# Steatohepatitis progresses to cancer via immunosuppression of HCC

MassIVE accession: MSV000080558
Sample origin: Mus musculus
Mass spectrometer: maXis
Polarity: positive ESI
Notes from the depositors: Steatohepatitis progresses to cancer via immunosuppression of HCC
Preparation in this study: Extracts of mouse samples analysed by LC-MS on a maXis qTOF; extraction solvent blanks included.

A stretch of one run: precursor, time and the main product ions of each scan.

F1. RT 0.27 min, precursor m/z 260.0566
80.947 [8] 104.109 [4] 112.037 [4] 116.064 [4] 122.926 [13] 124.921 [3] 130.086 [4] 134.093 [4] 135.979 [5] 143.022 [5] 148.034 [3] 149.072 [4] 149.995 [3] 157.994 [4] 159.002 [4] 180.070 [4] 186.976 [4] 191.042 [7] 191.077 [8] 191.984 [7] 194.005 [3] 195.067 [4] 198.103 [4] 199.110 [9] 200.981 [5] 203.080 [4] 214.006 [10] 215.969 [9] 217.114 [6] 230.931 [5] 231.080 [4] 235.966 [4] 237.056 [4] 241.064 [4] 256.035 [3] 260.056 [100]

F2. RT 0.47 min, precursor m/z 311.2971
80.052 [10] 84.079 [14] 86.098 [13] 95.087 [11] 97.101 [15] 129.100 [9] 132.103 [100] 133.037 [9] 133.107 [16] 135.120 [9] 136.077 [26] 136.118 [11] 143.058 [11] 150.063 [21] 159.030 [13] 165.058 [20] 173.170 [9] 175.006 [49] 180.089 [18] 182.081 [46] 220.082 [10] 230.093 [15] 242.151 [8] 245.229 [14] 247.248 [13] 263.233 [9] 265.259 [20] 276.096 [30] 277.093 [9] 291.155 [9] 292.107 [12] 294.104 [34] 295.107 [15] 296.117 [21] 309.289 [21] 311.296 [60]

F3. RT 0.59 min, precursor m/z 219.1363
86.095 [53] 90.947 [7] 98.100 [10] 98.974 [9] 107.057 [9] 118.085 [16] 120.045 [12] 127.040 [8] 130.042 [7] 130.077 [10] 132.101 [18] 139.111 [9] 141.053 [14] 142.085 [12] 145.011 [8] 149.009 [10] 150.031 [8] 153.010 [10] 155.084 [11] 156.959 [5] 173.029 [8] 173.102 [8] 173.132 [18] 174.970 [10] 177.010 [21] 183.065 [15] 184.095 [11] 200.094 [8] 200.134 [13] 201.124 [10] 202.108 [27] 203.079 [9] 211.148 [9] 219.134 [100]

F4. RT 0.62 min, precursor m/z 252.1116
115.981 [6] 121.046 [5] 126.054 [6] 135.910 [5] 136.063 [100] 137.048 [75] 147.122 [4] 168.065 [4] 173.135 [4] 198.096 [5] 205.079 [4] 252.109 [34]

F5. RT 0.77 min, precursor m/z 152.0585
78.997 [8] 96.996 [9] 122.042 [10] 128.029 [15] 130.087 [6] 131.003 [8] 134.064 [10] 135.001 [8] 135.033 [29] 136.039 [8] 140.031 [14] 152.060 [100]

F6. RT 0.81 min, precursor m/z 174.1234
84.961 [9] 86.091 [5] 104.073 [27] 109.096 [10] 112.078 [12] 113.035 [13] 117.991 [9] 128.037 [15] 128.075 [33] 132.007 [9] 141.093 [11] 143.123 [12] 146.078 [11] 150.028 [24] 150.964 [12] 152.038 [16] 152.085 [24] 154.984 [15] 155.976 [13] 157.020 [11] 157.121 [10] 163.008 [10] 167.130 [20] 168.978 [26] 174.127 [100]

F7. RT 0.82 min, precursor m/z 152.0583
112.053 [20] 132.959 [10] 133.054 [9] 135.033 [22] 143.004 [7] 152.059 [100]

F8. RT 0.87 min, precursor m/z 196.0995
86.088 [7] 87.043 [4] 89.053 [3] 96.044 [13] 97.027 [3] 101.059 [14] 102.971 [3] 110.032 [3] 110.072 [4] 120.079 [4] 126.026 [3] 127.085 [3] 129.103 [8] 132.064 [2] 133.052 [5] 147.114 [3] 148.977 [4] 149.071 [4] 150.045 [4] 150.969 [6] 152.139 [3] 153.057 [3] 153.101 [3] 155.970 [4] 158.094 [4] 163.080 [3] 173.990 [14] 179.088 [6] 180.089 [3] 186.127 [7] 187.017 [4] 193.134 [2] 196.099 [100]

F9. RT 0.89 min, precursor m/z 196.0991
81.035 [2] 85.010 [3] 86.095 [10] 96.046 [8] 101.063 [4] 102.064 [3] 115.040 [4] 129.099 [2] 131.003 [3] 133.048 [4] 133.099 [2] 135.044 [3] 150.070 [3] 150.967 [2] 152.111 [3] 155.979 [4] 156.973 [3] 163.060 [2] 164.999 [3] 166.043 [3] 166.988 [2] 171.990 [4] 173.987 [15] 175.120 [3] 179.092 [4] 179.143 [2] 180.073 [4] 186.131 [3] 191.994 [4] 196.099 [100]

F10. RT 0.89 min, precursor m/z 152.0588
84.045 [4] 89.050 [7] 107.059 [4] 112.050 [5] 134.959 [5] 135.031 [7] 136.040 [11] 152.058 [100]

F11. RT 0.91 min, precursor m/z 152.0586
89.057 [6] 106.994 [3] 110.035 [5] 113.965 [5] 119.018 [8] 124.989 [4] 130.021 [3] 135.031 [9] 137.022 [6] 147.910 [9] 149.015 [5] 152.058 [100]

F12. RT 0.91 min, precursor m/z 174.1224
85.085 [10] 86.096 [10] 97.029 [8] 112.073 [5] 115.086 [8] 120.080 [5] 123.011 [8] 126.071 [6] 128.027 [6] 129.113 [5] 132.047 [8] 132.955 [6] 137.062 [7] 143.088 [13] 150.971 [13] 153.051 [9] 155.030 [9] 156.085 [6] 157.097 [10] 158.007 [9] 158.100 [7] 160.031 [7] 162.008 [7] 165.088 [12] 174.125 [100]

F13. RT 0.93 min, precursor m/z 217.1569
77.036 [9] 87.099 [8] 98.975 [10] 107.051 [11] 116.051 [12] 124.077 [10] 125.095 [17] 128.997 [9] 129.082 [12] 129.995 [9] 131.005 [11] 132.101 [27] 140.988 [8] 147.113 [9] 155.095 [9] 156.042 [9] 157.136 [8] 163.123 [12] 170.090 [10] 172.106 [9] 172.158 [11] 173.012 [11] 173.129 [10] 175.120 [10] 176.039 [10] 177.013 [9] 183.112 [11] 187.122 [10] 189.008 [10] 195.014 [21] 196.028 [13] 200.036 [9] 201.132 [19] 207.020 [23] 210.983 [13] 217.158 [100]

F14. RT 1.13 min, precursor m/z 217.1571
84.959 [7] 88.085 [7] 101.060 [7] 111.982 [7] 114.034 [9] 117.069 [10] 118.082 [12] 121.065 [14] 128.055 [6] 130.088 [12] 132.102 [13] 142.089 [7] 142.130 [10] 150.972 [7] 152.094 [7] 154.118 [7] 157.108 [7] 172.098 [6] 173.090 [6] 173.128 [6] 174.133 [5] 175.027 [7] 175.121 [6] 177.010 [9] 181.081 [9] 182.942 [6] 184.099 [5] 189.054 [11] 195.065 [7] 198.078 [6] 199.144 [8] 200.069 [11] 200.131 [8] 201.122 [9] 201.151 [6] 217.158 [100]

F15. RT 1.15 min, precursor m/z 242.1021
99.051 [10] 108.042 [16] 115.091 [7] 117.054 [8] 119.050 [9] 120.083 [20] 127.051 [100] 128.054 [7] 128.073 [8] 129.142 [8] 134.026 [6] 141.099 [8] 141.960 [4] 145.113 [7] 150.064 [9] 150.968 [7] 153.074 [8] 155.118 [8] 155.975 [12] 165.078 [6] 166.094 [13] 180.108 [9] 186.105 [12] 187.058 [6] 195.084 [18] 206.077 [12] 206.118 [8] 212.986 [8] 214.127 [10] 215.068 [5] 221.107 [8] 223.073 [17] 224.061 [8] 224.105 [9] 242.104 [73]

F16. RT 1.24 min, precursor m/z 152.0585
130.964 [2] 132.963 [3] 133.085 [2] 135.035 [15] 137.029 [3] 144.090 [4] 148.978 [3] 152.058 [100]

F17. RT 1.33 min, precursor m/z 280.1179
84.084 [18] 104.055 [24] 116.075 [28] 120.083 [69] 121.079 [17] 127.038 [18] 131.057 [45] 133.056 [17] 136.078 [55] 145.077 [17] 150.063 [100] 167.084 [19] 169.123 [18] 176.988 [23] 187.113 [18] 199.169 [19] 210.988 [17] 214.147 [63] 216.076 [31] 216.109 [20] 216.986 [19] 217.092 [25] 220.063 [23] 220.122 [23] 229.152 [19] 233.007 [17] 236.096 [18] 257.258 [17] 260.146 [28] 260.995 [20] 262.067 [24] 263.024 [25] 264.148 [19] 270.039 [17] 272.148 [17] 278.153 [30]

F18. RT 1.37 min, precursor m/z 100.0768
98.979 [8] 100.077 [100]

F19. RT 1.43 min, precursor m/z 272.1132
84.082 [7] 105.072 [5] 112.052 [5] 114.062 [5] 114.105 [4] 119.048 [5] 130.091 [6] 131.991 [4] 135.033 [8] 139.113 [6] 147.116 [5] 155.081 [12] 156.079 [5] 159.029 [10] 162.069 [4] 164.071 [5] 166.084 [4] 175.119 [5] 181.051 [6] 187.113 [4] 192.109 [5] 203.151 [6] 205.129 [5] 209.094 [4] 210.092 [5] 213.097 [4] 217.043 [6] 217.102 [7] 227.104 [5] 234.115 [4] 248.248 [4] 265.155 [9] 272.112 [100]

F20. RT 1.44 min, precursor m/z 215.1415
84.080 [29] 85.085 [12] 86.094 [12] 99.057 [14] 104.941 [16] 110.070 [9] 111.073 [14] 112.093 [10] 116.070 [78] 130.056 [10] 130.095 [16] 132.956 [7] 138.095 [14] 150.056 [5] 159.123 [5] 165.008 [11] 167.093 [9] 170.156 [12] 171.110 [10] 172.056 [9] 173.990 [27] 175.112 [8] 179.024 [11] 181.047 [10] 185.093 [9] 186.067 [14] 191.977 [24] 196.103 [10] 198.062 [9] 198.082 [7] 213.133 [11] 215.141 [100]

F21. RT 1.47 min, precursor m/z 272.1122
84.044 [11] 86.094 [8] 91.086 [11] 99.048 [7] 112.076 [6] 115.086 [6] 120.082 [6] 123.052 [6] 127.091 [6] 129.103 [20] 129.136 [6] 130.097 [6] 136.074 [8] 140.072 [6] 157.054 [5] 157.134 [12] 159.033 [6] 167.129 [8] 170.118 [6] 175.123 [6] 187.110 [9] 200.139 [7] 202.943 [6] 205.100 [6] 219.068 [6] 226.072 [8] 230.151 [9] 237.093 [6] 239.130 [5] 251.147 [6] 255.104 [6] 255.140 [16] 269.134 [6] 272.114 [100]

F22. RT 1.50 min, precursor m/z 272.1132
84.080 [13] 85.027 [7] 87.103 [5] 110.069 [6] 110.976 [7] 116.071 [9] 140.073 [5] 145.068 [5] 147.118 [8] 149.006 [4] 155.081 [6] 157.054 [5] 157.135 [7] 165.076 [4] 166.091 [11] 173.094 [7] 175.039 [5] 178.089 [8] 185.129 [6] 187.090 [7] 199.112 [8] 201.116 [4] 203.147 [6] 208.111 [5] 213.131 [5] 218.160 [5] 225.088 [5] 225.121 [6] 226.119 [5] 252.176 [6] 254.261 [6] 255.107 [9] 255.137 [8] 256.090 [5] 270.152 [6] 272.112 [100]

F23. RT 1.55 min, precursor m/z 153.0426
83.045 [3] 110.035 [10] 117.087 [3] 130.083 [3] 136.017 [14] 146.061 [4] 153.043 [100]

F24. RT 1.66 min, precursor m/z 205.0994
118.068 [6] 132.083 [4] 144.080 [8] 146.060 [24] 159.091 [6] 170.061 [7] 188.073 [100] 189.078 [8] 205.100 [26]

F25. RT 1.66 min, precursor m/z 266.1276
84.044 [6] 84.080 [5] 86.095 [10] 110.072 [5] 117.057 [5] 120.083 [4] 129.105 [9] 143.120 [7] 150.079 [100] 151.081 [11] 158.092 [4] 168.072 [4] 175.122 [11] 201.126 [4] 259.171 [5] 266.129 [26]

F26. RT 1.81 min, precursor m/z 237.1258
84.080 [5] 86.096 [27] 88.039 [4] 100.078 [5] 106.051 [5] 110.072 [14] 120.082 [36] 129.104 [17] 130.067 [5] 130.085 [10] 131.051 [6] 136.078 [5] 147.115 [8] 149.072 [6] 152.076 [4] 166.087 [100] 167.090 [10] 173.096 [6] 173.130 [5] 175.123 [10] 187.113 [5] 190.125 [7] 191.122 [8] 200.144 [6] 201.130 [7] 210.078 [5] 215.131 [4] 237.123 [61]

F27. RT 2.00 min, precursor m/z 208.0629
121.068 [4] 144.045 [5] 162.057 [100] 163.059 [5] 190.051 [4] 193.086 [6] 208.061 [68]

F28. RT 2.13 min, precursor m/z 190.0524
95.087 [6] 108.068 [6] 116.049 [8] 117.070 [5] 120.081 [4] 130.124 [4] 131.007 [5] 131.049 [5] 143.092 [4] 144.048 [10] 145.036 [4] 155.091 [9] 159.114 [5] 161.110 [5] 162.056 [100] 163.052 [7] 171.064 [9] 179.038 [5]

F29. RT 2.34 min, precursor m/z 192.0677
86.096 [4] 128.049 [10] 133.103 [4] 146.062 [100] 192.068 [69]

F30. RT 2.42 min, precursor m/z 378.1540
86.097 [7] 120.083 [6] 136.079 [5] 172.089 [26] 173.090 [5] 198.068 [11] 200.083 [5] 200.130 [5] 201.126 [4] 216.079 [10] 243.090 [100] 244.093 [16] 323.203 [7] 359.131 [6] 359.220 [5] 378.152 [41]
